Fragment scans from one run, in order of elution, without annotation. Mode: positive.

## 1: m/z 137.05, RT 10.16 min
         m/e     Relative
-------------------------
       60.97           29
       65.43           24
      106.39           27
      106.97           36
      111.04           21
      112.27            9
      115.97           30
      116.93           24
      124.97           32
      127.73           11
      133.98          100
      134.94           43
      135.24           12
      136.98           32
      137.05           30

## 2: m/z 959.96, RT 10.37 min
         m/e     Relative
-------------------------
      196.95            9
      413.27            6
      711.70           12
      764.96           12
      765.97            9
      780.68           10
      782.81            8
      837.79           12
      838.97           12
      840.85            7
      844.23            7
      850.64            7
      862.20            7
      901.87           10
      957.83            7
      959.78            6
      959.96          100
      960.14            8

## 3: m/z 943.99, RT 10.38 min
         m/e     Relative
-------------------------
      189.92            9
      572.53           21
      652.19           21
      700.73           12
      723.34           11
      735.12            8
      782.12           18
      790.61           16
      803.21           14
      838.72           15
      851.70            6
      860.60           21
      880.94           13
      884.74           17
      930.53            7
      934.85            6
      943.98          100
      944.12           13

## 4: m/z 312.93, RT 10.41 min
         m/e     Relative
-------------------------
      214.40           37
      218.96           54
      237.88           40
      246.86           46
      258.89           85
      260.91           44
      263.89           47
      263.92           39
      276.91          100
      279.90           43
      281.91           41
      289.89           37
      289.94           41
      291.90           40
      294.92           96
      307.90           39
      308.40           44
      312.93           41

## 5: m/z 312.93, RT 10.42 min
         m/e     Relative
-------------------------
      113.44           35
      156.91           37
      174.89           32
      198.28           34
      227.04           44
      233.91           37
      249.92           37
      273.44           32
      276.91           88
      278.91           33
      282.91           37
      290.90           31
      291.90           33
      294.92          100
      295.92           35
      303.40           41
      307.65           33
      313.23           34

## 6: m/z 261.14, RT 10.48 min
         m/e     Relative
-------------------------
      132.38           17
      182.13           17
      182.96           16
      188.97           16
      193.03           21
      200.13           25
      201.14           17
      202.96           20
      210.48           17
      212.96           18
      223.92           16
      228.12           25
      234.95           24
      236.96           18
      244.94           32
      246.14          100
      247.92           18
      254.97           22

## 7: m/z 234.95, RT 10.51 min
         m/e     Relative
-------------------------
      124.97           17
      131.98           16
      152.96           15
      168.90           14
      168.93           16
      180.92           23
      188.96           18
      196.90           15
      198.43           16
      198.93           48
      214.13           15
      214.91           22
      216.94           42
      220.93           17
      223.11           16
      223.45           15
      231.43           17
      234.95          100

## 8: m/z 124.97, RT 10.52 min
         m/e     Relative
-------------------------
       70.59           68
      105.97           78
      115.00          100
      115.96           73
      123.06           78
      124.98           93

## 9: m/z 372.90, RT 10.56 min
         m/e     Relative
-------------------------
      199.93           48
      252.91           37
      282.96           39
      316.86           50
      318.82           36
      320.86           42
      326.91           47
      336.88           63
      338.86           57
      344.86           52
      346.24           61
      346.86           43
      349.91           43
      354.85           53
      354.88          100
      354.95           36
      362.21           59
      372.89           56

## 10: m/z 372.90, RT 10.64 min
         m/e     Relative
-------------------------
       75.57           18
      106.90           16
      247.91           17
      281.90           18
      296.96           18
      313.90           16
      318.85           20
      320.87           16
      322.37           17
      326.92           16
      334.92           16
      336.87           32
      336.95           21
      352.95           16
      354.89          100
      355.88           18
      364.35           16
      372.89           35

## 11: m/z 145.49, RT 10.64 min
         m/e     Relative
-------------------------
       88.35           24
       97.86           22
      100.11           24
      107.47           24
      115.97           87
      116.97           22
      123.99           27
      124.97           89
      125.48           76
      125.97           48
      126.00           23
      133.98          100
      134.48           50
      134.98           21
      137.02           23
      142.98           26
      143.48           23
      143.98           46

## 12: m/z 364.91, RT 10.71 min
         m/e     Relative
-------------------------
       63.26           46
      128.97           48
      134.95           48
      247.88           47
      265.42           55
      265.99           55
      292.90           46
      298.40           50
      300.88           64
      312.36           45
      318.90           56
      326.37           50
      327.20           44
      330.39           66
      337.39           54
      337.89           53
      343.89          100
      350.47           49

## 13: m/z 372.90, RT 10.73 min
         m/e     Relative
-------------------------
       83.74           22
      212.92           22
      259.92           27
      290.90           38
      292.61           26
      326.40           22
      336.88           54
      337.39           26
      340.55           27
      353.87           23
      354.88          100
      355.88           32
      358.89           24
      360.89           24
      364.39           22
      365.20           23
      372.89           33
      372.89           23

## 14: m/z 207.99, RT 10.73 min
         m/e     Relative
-------------------------
      124.96           53
      131.00           40
      134.98           37
      142.99           47
      143.99           47
      152.96           47
      154.94           43
      155.92           57
      156.00           57
      166.95           41
      166.97          100
      170.98           39
      175.00           53
      178.92           37
      184.96           40
      196.48           47
      197.47           47
      200.95           47

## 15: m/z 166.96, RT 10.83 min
         m/e     Relative
-------------------------
       64.08           60
      107.96           47
      116.98           54
      124.97           48
      125.97           53
      129.97           50
      133.98           58
      134.94          100
      134.98           91
      135.50           61
      135.97           96
      136.51           46
      142.98           47
      143.99           64
      145.47           45
      146.95           54
      152.47           53
      158.98           52

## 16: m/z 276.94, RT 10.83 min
         m/e     Relative
-------------------------
      110.97           33
      114.97           31
      122.97           33
      134.94           57
      152.95           34
      155.93           37
      158.09           34
      162.93           47
      180.95          100
      191.94           34
      198.95           33
      198.96           87
      198.98           32
      199.94           34
      206.06           35
      230.93           67
      234.95           79
      276.96           41

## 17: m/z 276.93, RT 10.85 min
         m/e     Relative
-------------------------
       46.24           20
      134.94           37
      143.05           21
      152.95           23
      180.87           24
      180.95          100
      198.96           31
      223.92           24
      228.41           21
      230.98           23
      234.95           46
      235.95           21
      239.90           23
      241.42           21
      246.92           24
      257.96           37
      268.39           24
      277.26           23

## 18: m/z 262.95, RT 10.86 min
         m/e     Relative
-------------------------
      107.61           29
      131.06           29
      134.01           31
      147.37           30
      173.47           30
      180.93           32
      182.12           31
      198.93           31
      200.13           32
      202.91           32
      203.97           30
      218.14           43
      226.92           33
      234.95           52
      244.93           84
      246.14          100
      248.43           32
      260.92           30

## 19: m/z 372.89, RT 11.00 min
         m/e     Relative
-------------------------
      180.95           14
      198.96           15
      243.00           15
      253.08           14
      274.35           18
      302.92           15
      318.86           16
      319.41           20
      325.87           17
      329.92           21
      338.88           15
      341.45           15
      346.85           18
      354.89          100
      354.95           20
      356.90           20
      362.87           15
      372.91           32

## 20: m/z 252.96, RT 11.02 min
         m/e     Relative
-------------------------
       85.71           12
      147.47           12
      172.97           12
      192.91           12
      198.93           17
      199.91           15
      209.32           12
      216.94           45
      227.93           13
      230.92           12
      234.95          100
      235.95           16
      236.95           23
      239.93           11
      240.44           12
      241.94           14
      244.42           12
      252.96           46

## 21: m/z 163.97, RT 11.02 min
         m/e     Relative
-------------------------
       88.96           27
       97.00           23
       97.96           23
      106.96           54
      107.47           26
      111.96           21
      115.97           58
      116.47           23
      124.97          100
      133.98           70
      134.94           28
      135.49           24
      138.95           22
      142.98           48
      146.46           22
      147.48           22
      162.01           25
      163.96           39

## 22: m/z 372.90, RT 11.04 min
         m/e     Relative
-------------------------
      149.02           48
      250.91           41
      252.41           50
      254.30           42
      283.39           62
      311.86           46
      315.06           56
      318.86           99
      326.90           42
      330.89           41
      332.41           51
      335.86           45
      336.88           88
      337.88           62
      340.89           55
      354.88           86
      356.89           55
      372.90          100

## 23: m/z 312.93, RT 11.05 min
         m/e     Relative
-------------------------
       66.72           18
      147.25           18
      170.93           18
      254.40           18
      258.66           21
      260.90           30
      269.92           20
      275.94           20
      276.91           41
      282.40           20
      291.38           18
      291.46           17
      294.92          100
      295.92           21
      296.92           29
      300.42           20
      301.93           20
      312.93           41

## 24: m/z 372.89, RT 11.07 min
         m/e     Relative
-------------------------
      180.95           39
      198.96           45
      239.92           27
      276.88           25
      306.90           22
      314.94           23
      320.94           20
      329.89           23
      336.87           59
      337.87           21
      346.86           23
      347.87           22
      351.89           25
      354.88          100
      354.93           20
      356.88           27
      370.88           23
      372.90           45

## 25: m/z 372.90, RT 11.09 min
         m/e     Relative
-------------------------
       77.22           24
      130.06           27
      272.89           27
      294.88           31
      305.89           27
      308.92           26
      313.19           26
      314.98           37
      325.14           28
      325.87           32
      331.89           26
      336.87           45
      350.41           27
      354.89          100
      355.88           50
      356.90           28
      360.87           26
      372.89           26

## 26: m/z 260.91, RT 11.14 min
         m/e     Relative
-------------------------
      124.98           35
      133.98           38
      157.32           31
      164.97           33
      198.93           63
      208.94           33
      212.92           50
      214.04           38
      218.94           34
      224.97           33
      226.93           57
      232.93           48
      243.18           31
      244.84           32
      244.94          100
      252.40           31
      256.42           34
      260.91           37

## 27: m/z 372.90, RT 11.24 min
         m/e     Relative
-------------------------
      216.98           41
      225.32           37
      228.91           34
      259.50           33
      272.89           34
      291.90           44
      300.41           35
      308.40           43
      310.23           33
      319.86           35
      329.88           32
      336.88           55
      338.91           42
      350.87           35
      354.89          100
      355.88           73
      356.88           49
      360.88           33

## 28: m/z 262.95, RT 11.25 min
         m/e     Relative
-------------------------
      131.01           47
      148.02           41
      164.47           45
      171.13           42
      198.91           43
      198.93           46
      216.94           83
      222.94           45
      226.92           50
      226.94           54
      228.13           42
      228.94           53
      234.96          100
      239.93           49
      244.94           73
      246.14           60
      252.97           60
      262.94           60

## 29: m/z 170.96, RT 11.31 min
         m/e     Relative
-------------------------
       56.00           38
       97.96           27
      106.96           34
      107.46           29
      110.98           35
      113.94           32
      115.97           61
      116.93           27
      124.97           28
      125.48           40
      130.01           35
      133.98           90
      134.48           35
      134.94          100
      136.94           36
      142.99           73
      145.96           29
      154.96           41

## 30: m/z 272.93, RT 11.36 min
         m/e     Relative
-------------------------
      174.99           32
      176.12           47
      193.93           39
      214.92           38
      214.99           37
      218.96           39
      220.91           41
      222.05           56
      224.91           39
      231.93           37
      234.95           68
      246.95           32
      252.30           38
      252.42           31
      256.93           43
      261.91           33
      269.92          100
      270.40           38

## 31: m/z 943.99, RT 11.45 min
         m/e     Relative
-------------------------
      180.57            4
      229.36            4
      252.39            4
      275.93           22
      464.49           13
      665.71           24
      739.13           24
      812.60            8
      877.26           22
      885.84           19
      898.50            4
      926.60           14
      928.25            9
      941.95            7
      944.00          100
      944.14           21
      944.30           14

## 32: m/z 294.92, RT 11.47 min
         m/e     Relative
-------------------------
      117.93           46
      134.94           52
      152.95           65
      225.89           65
      233.48           49
      235.98           48
      241.46           48
      246.92           55
      258.92           50
      259.95           51
      260.89           45
      260.91          100
      263.43           44
      264.91           65
      268.92           47
      270.43           66
      276.90           65
      278.92           49

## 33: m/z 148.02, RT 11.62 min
         m/e     Relative
-------------------------
       98.98           38
      106.97           48
      107.98           55
      115.51           47
      115.97           51
      124.98           58
      125.47          100
      125.97           37
      128.03           61
      130.01           43
      130.96           38
      133.98           83
      134.94           44
      134.98           92
      135.48           39
      142.99           40
      143.99           35
      146.11           27

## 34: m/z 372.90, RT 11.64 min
         m/e     Relative
-------------------------
      174.01           29
      202.96           28
      247.51           27
      253.80           26
      291.83           31
      300.92           39
      306.89           30
      318.86           38
      326.21           32
      336.88           44
      337.87           27
      346.87           28
      352.92           29
      352.99           31
      354.89          100
      357.87           29
      359.37           35
      372.90           49

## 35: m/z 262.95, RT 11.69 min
         m/e     Relative
-------------------------
      115.96           25
      122.00           24
      134.49           25
      164.97           24
      169.98           35
      198.92           26
      201.94           30
      213.93           26
      216.94           29
      223.11           26
      229.92           29
      234.95           40
      239.94           29
      243.93           26
      244.94          100
      252.93           26
      253.56           30
      262.97           27

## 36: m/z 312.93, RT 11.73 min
         m/e     Relative
-------------------------
      233.89           23
      243.90           23
      244.87           22
      251.91           24
      258.90           66
      260.92           27
      270.03           22
      271.55           25
      276.91          100
      277.90           26
      278.90           26
      291.39           47
      293.04           25
      294.92           98
      298.90           22
      306.92           23
      308.92           23
      312.92           38

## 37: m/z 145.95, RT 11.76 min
         m/e     Relative
-------------------------
       46.82           13
       51.39           16
       75.75           14
       82.95           11
       97.96           15
      106.96           29
      115.97           43
      116.47           17
      116.97           15
      117.96           15
      118.12           11
      124.97           37
      125.97           19
      133.98          100
      134.48           18
      134.98           16
      142.98           26
      146.12           13

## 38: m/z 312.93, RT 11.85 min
         m/e     Relative
-------------------------
      190.92           27
      215.88           23
      257.61           25
      260.89           29
      261.91           22
      270.42           27
      272.43           25
      276.91          100
      278.91           39
      287.93           24
      292.40           25
      294.92           29
      295.91           23
      297.89           22
      299.90           23
      301.90           23
      310.17           45
      312.93           60

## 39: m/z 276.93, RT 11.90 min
         m/e     Relative
-------------------------
      135.64           57
      174.97           53
      180.95           54
      187.92           47
      188.44           46
      198.93           54
      198.96           59
      208.97           46
      212.92          100
      216.94           69
      223.89           41
      224.98           47
      229.91           41
      231.92           46
      234.95           94
      243.93           42
      248.94           49
      252.97           73

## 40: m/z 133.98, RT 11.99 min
         m/e     Relative
-------------------------
       53.56           22
       88.95           56
       89.96           24
       97.96           23
      101.35           24
      106.96           25
      107.46           22
      107.97           32
      109.14           18
      115.97           37
      116.46           33
      116.48           18
      116.93           26
      120.94           23
      124.97          100
      125.47           29
      125.86           30
      133.98           81

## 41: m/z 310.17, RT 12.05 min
         m/e     Relative
-------------------------
       45.03           42
      178.92           43
      232.46           41
      248.76           46
      258.90           43
      258.93           45
      260.86           45
      262.93           50
      269.93           65
      276.91           43
      281.88           45
      282.39           46
      290.89           65
      294.92          100
      294.98           41
      301.63           59
      306.91           51
      309.91           56

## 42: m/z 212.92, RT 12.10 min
         m/e     Relative
-------------------------
       98.96           25
      107.46           21
      115.97           38
      124.97          100
      125.47           51
      133.98           90
      142.99           67
      143.99           21
      144.00           34
      155.35           23
      163.97           36
      164.96           23
      172.97           39
      173.47           21
      194.96           29
      204.05           23
      206.97           23
      212.96           26

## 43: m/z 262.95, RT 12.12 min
         m/e     Relative
-------------------------
      125.97           25
      181.06           27
      185.88           28
      198.93           85
      202.90           28
      212.91           28
      216.94           32
      218.93           31
      221.92           29
      223.45           40
      226.93           82
      230.93           33
      235.95           29
      239.43           34
      244.94          100
      245.93           29
      260.92           30
      263.23           27

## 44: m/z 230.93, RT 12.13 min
         m/e     Relative
-------------------------
      120.39           55
      121.95           48
      163.54           50
      164.06           51
      165.94           51
      167.07           51
      170.99           59
      178.93           92
      185.08           58
      186.62           49
      186.92           58
      194.91           79
      204.63           51
      206.08           61
      211.51           63
      212.92           68
      222.38           54
      230.93          100

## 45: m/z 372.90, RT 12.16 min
         m/e     Relative
-------------------------
       82.06           20
      180.95           21
      231.91           21
      246.98           21
      291.90           26
      302.87           24
      318.22           18
      328.86           20
      330.39           19
      336.88           80
      337.88           21
      354.89          100
      355.00           18
      355.39           23
      355.88           29
      356.89           46
      356.93           19
      361.88           18

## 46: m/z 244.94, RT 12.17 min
         m/e     Relative
-------------------------
       47.05           45
      174.99           32
      184.08           37
      184.97           31
      190.94           52
      208.95           34
      209.10           32
      212.91           49
      212.94           49
      216.93           57
      218.93           33
      221.93           43
      223.93           35
      226.92           30
      227.01           40
      230.93          100
      231.43           37
      231.98           31

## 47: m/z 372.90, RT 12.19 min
         m/e     Relative
-------------------------
      159.95           35
      172.04           45
      246.37           52
      270.13           39
      292.90           41
      294.46           48
      300.85           40
      314.89           50
      318.86           37
      321.40           40
      328.39           48
      336.88          100
      338.89           68
      339.59           38
      354.88           95
      356.87           55
      359.83           54
      372.89           62

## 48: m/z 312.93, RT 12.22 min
         m/e     Relative
-------------------------
       73.86           30
      100.20           29
      135.00           29
      171.12           30
      178.03           34
      224.11           34
      236.90           41
      252.93           29
      258.00           30
      260.91           35
      276.91          100
      286.91           30
      294.92           44
      295.92           63
      296.90           30
      296.92           35
      299.92           37
      312.93           75

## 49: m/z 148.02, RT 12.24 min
         m/e     Relative
-------------------------
       46.86           46
       97.51           44
       97.96           61
      104.70           34
      106.47           43
      106.97           47
      108.49           35
      115.65           37
      118.93           42
      123.96           31
      124.05           53
      125.48           46
      130.01           29
      130.93           31
      133.98          100
      142.99           40
      143.48           53
      144.00           45

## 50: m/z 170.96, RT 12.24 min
         m/e     Relative
-------------------------
       46.90           31
       50.20           36
       74.72           33
       89.45           45
       97.96           38
      107.47           34
      111.98           38
      116.74           31
      116.93           90
      117.00           33
      124.98           53
      133.98           47
      134.94          100
      137.95           33
      140.96           35
      152.95           67
      164.47           34
      170.97           58

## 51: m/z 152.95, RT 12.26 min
         m/e     Relative
-------------------------
       63.05           30
       79.91           44
      110.98           42
      112.97           44
      113.97           41
      116.93           40
      117.12           13
      118.49           48
      118.91           17
      124.98           40
      125.99           41
      134.94          100
      139.49           47
      146.97           40
      151.06           34
      152.95           56

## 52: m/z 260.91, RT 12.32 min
         m/e     Relative
-------------------------
       97.00           27
      110.68           27
      124.97           33
      133.97           26
      142.99           30
      164.46           26
      164.94           29
      182.98           26
      194.91           30
      216.95           46
      226.93           44
      234.95           54
      235.96           39
      236.02           31
      236.44           34
      239.93           29
      242.08           26
      244.93          100

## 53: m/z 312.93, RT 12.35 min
         m/e     Relative
-------------------------
      171.13           21
      235.91           24
      248.90           26
      258.42           24
      258.90           35
      260.92           24
      261.58           20
      264.91           24
      276.91           36
      278.90           49
      280.02           24
      291.39           35
      294.92          100
      294.96           38
      295.93           22
      299.91           35
      303.93           21
      312.93           45

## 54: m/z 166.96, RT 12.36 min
         m/e     Relative
-------------------------
       97.96           47
      115.98           47
      116.97           52
      125.97          100
      133.97           55
      134.47           50
      134.94           27
      135.97           29
      143.49           59
      143.98           45
      144.01           34
      145.48           45
      146.97           30
      154.49           48
      164.96           35
      164.98           37
      165.00           38
      166.95           50

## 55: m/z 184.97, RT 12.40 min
         m/e     Relative
-------------------------
       97.97           21
      106.96           25
      115.97           41
      124.97           86
      126.97           19
      133.98          100
      134.94           28
      134.97           30
      136.94           19
      141.96           23
      143.48           22
      145.96           29
      152.41           17
      154.50           17
      159.97           23
      167.96           17
      172.97           34
      184.97           30

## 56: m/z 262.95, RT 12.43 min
         m/e     Relative
-------------------------
       91.95           33
      100.99           34
      158.90           35
      165.17           33
      191.94           43
      198.93          100
      198.98           35
      200.93           35
      211.95           36
      223.11           40
      226.40           34
      226.93           41
      230.93           43
      234.40           39
      235.92           34
      236.89           51
      244.94           37
      249.93           31

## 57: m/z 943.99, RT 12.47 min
         m/e     Relative
-------------------------
       44.98           12
      506.17           14
      748.69           30
      753.99           17
      763.63           14
      766.70           16
      792.93           12
      801.90           13
      825.13           15
      830.64           15
      849.64           19
      852.55           16
      877.62           18
      905.13           13
      908.24           12
      940.34           17
      943.99          100
      944.15           13

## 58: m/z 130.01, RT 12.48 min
         m/e     Relative
-------------------------
      107.39           98
      114.97          100
      116.93           45
      118.92           76
      119.96           75
      127.02          100
      130.00           62

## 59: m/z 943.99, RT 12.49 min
         m/e     Relative
-------------------------
      117.78           14
      482.73           11
      630.32            3
      698.57           11
      775.04           10
      778.61           24
      801.69           17
      806.95           21
      812.63           20
      814.10           19
      831.66           13
      849.28           11
      868.58           18
      876.48           19
      925.40           13
      943.99          100
      944.18            4

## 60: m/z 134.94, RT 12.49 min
         m/e     Relative
-------------------------
       85.44           25
       88.95           39
       92.95           37
       97.95            9
      106.96          100
      112.99           38
      115.97           52
      116.56           46
      116.93           57
      118.92           31
      124.97           45
      134.94           30
      134.96           43

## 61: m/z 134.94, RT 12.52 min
         m/e     Relative
-------------------------
       74.28           20
       80.53           30
       84.48           23
       91.41           21
       97.96           29
       98.95           29
      104.59           21
      106.96          100
      115.97           29
      116.93           41
      120.94           24
      122.14           15
      124.97           92
      125.97           20
      134.58           10
      134.95           24
      134.98           27

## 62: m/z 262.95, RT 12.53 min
         m/e     Relative
-------------------------
       89.54           33
      164.47           33
      164.97           37
      173.98           39
      174.96           39
      192.96           39
      198.93           36
      198.98           34
      201.00           38
      208.95           39
      218.93           35
      229.87           39
      234.95           49
      239.94           38
      244.94           63
      249.94           39
      261.13           37
      262.94          100

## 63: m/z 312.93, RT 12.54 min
         m/e     Relative
-------------------------
       98.09           24
      145.38           28
      149.61           30
      160.56           26
      168.53           25
      179.72           25
      240.87           27
      251.92           34
      261.89           26
      263.90           27
      276.91           80
      277.91           46
      282.89           31
      294.92          100
      294.97           25
      295.92           24
      304.95           28
      312.93           32

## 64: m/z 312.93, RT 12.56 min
         m/e     Relative
-------------------------
      158.93           30
      251.91           29
      252.37           33
      258.90           55
      261.41           36
      265.89           40
      267.94           33
      268.93           33
      272.26           30
      276.90           74
      276.93           31
      277.91           46
      278.91           33
      291.89           31
      294.92          100
      298.88           33
      301.29           37
      312.93           40

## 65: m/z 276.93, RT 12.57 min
         m/e     Relative
-------------------------
       65.20           61
       83.35           45
      103.06           43
      116.93           43
      134.94           78
      152.96           38
      163.94           50
      180.95           80
      194.42           42
      198.95           60
      212.92           40
      227.95           47
      230.93          100
      237.95           48
      252.96           58
      261.90           38
      265.92           43
      266.94           43

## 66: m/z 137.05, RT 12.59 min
         m/e     Relative
-------------------------
       69.16           38
       94.99           50
       97.96           49
       99.93           27
      115.50           50
      115.98           45
      117.00           56
      117.12           18
      122.93           46
      124.97           43
      133.98          100
      134.53           45
      134.94           57
      134.97           43
      136.95           52
      137.05           25

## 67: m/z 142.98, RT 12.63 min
         m/e     Relative
-------------------------
       97.96           30
      110.98           42
      111.96           43
      113.91           34
      115.97           49
      122.95            9
      124.41           45
      124.97           49
      125.06           41
      125.99           47
      133.95           36
      133.98          100
      134.07           11
      142.98           43

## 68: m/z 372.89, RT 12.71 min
         m/e     Relative
-------------------------
      107.47           32
      118.01           44
      151.32           42
      168.92           35
      200.14           33
      247.92           57
      248.28           45
      279.94           54
      303.92           42
      312.91           33
      318.88           39
      336.87           88
      346.86           68
      352.93           37
      354.88          100
      361.89           42
      369.38           42
      372.89           39

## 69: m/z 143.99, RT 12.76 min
         m/e     Relative
-------------------------
       82.98           25
       84.34           10
       88.95           17
       89.85           25
       97.96           29
      100.08           25
      100.26           27
      100.95           20
      106.96           38
      115.97           47
      116.47           23
      124.97           71
      126.96           12
      133.98          100
      134.48           23
      134.98           48
      136.48           30
      144.02           15

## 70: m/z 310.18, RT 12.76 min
         m/e     Relative
-------------------------
       79.94           36
      187.90           55
      213.11           40
      213.14           39
      230.93           41
      236.88           40
      238.88           39
      254.88           38
      257.94           51
      260.04           39
      274.90           42
      281.43           42
      286.60           40
      286.95           37
      290.90           41
      294.92          100
      299.91           48
      310.18           48

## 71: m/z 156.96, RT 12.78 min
         m/e     Relative
-------------------------
       60.31           11
       97.96           18
       98.46           11
      106.96           18
      106.99           20
      113.99           10
      115.97           29
      116.98           15
      124.97           55
      126.06           11
      133.98          100
      134.48           11
      134.94           15
      134.97           12
      135.97           20
      142.98           24
      143.49           10
      145.49           11

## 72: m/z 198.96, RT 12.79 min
         m/e     Relative
-------------------------
       51.77           23
       52.30           25
       52.77           19
       66.48           25
      109.97           19
      138.95           69
      148.98           36
      153.96           24
      156.96           39
      157.97           23
      158.00           20
      158.08           21
      174.97          100
      175.98           32
      176.98           20
      179.99           25
      180.95           43
      197.08           28

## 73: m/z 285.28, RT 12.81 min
         m/e     Relative
-------------------------
      113.04           31
      134.94           38
      152.62           38
      186.93           32
      194.91           48
      209.87           32
      214.96           37
      215.89           44
      229.22           43
      229.91           35
      230.93           33
      252.42           49
      252.91           32
      260.90           47
      260.96           37
      269.06           40
      269.92           51
      285.28          100

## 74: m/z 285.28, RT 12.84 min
         m/e     Relative
-------------------------
      153.05           37
      181.03           35
      203.05           34
      208.37           38
      212.89           34
      218.90           35
      234.93           38
      250.38           34
      250.93           42
      255.41           37
      260.91          100
      262.92           35
      264.92           33
      267.92           41
      268.94           40
      269.93           42
      284.92           35
      285.28           54

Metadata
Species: Mus musculus
Mass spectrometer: maXis
Study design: Mass spectrometry of mouse samples from a maternal immune stimulation model of autism. Samples cover feces, intestine, cecum, brain and serum, plus plant feed and control runs.
Material: intestine
Project: Autism MIA mouse model 20140808
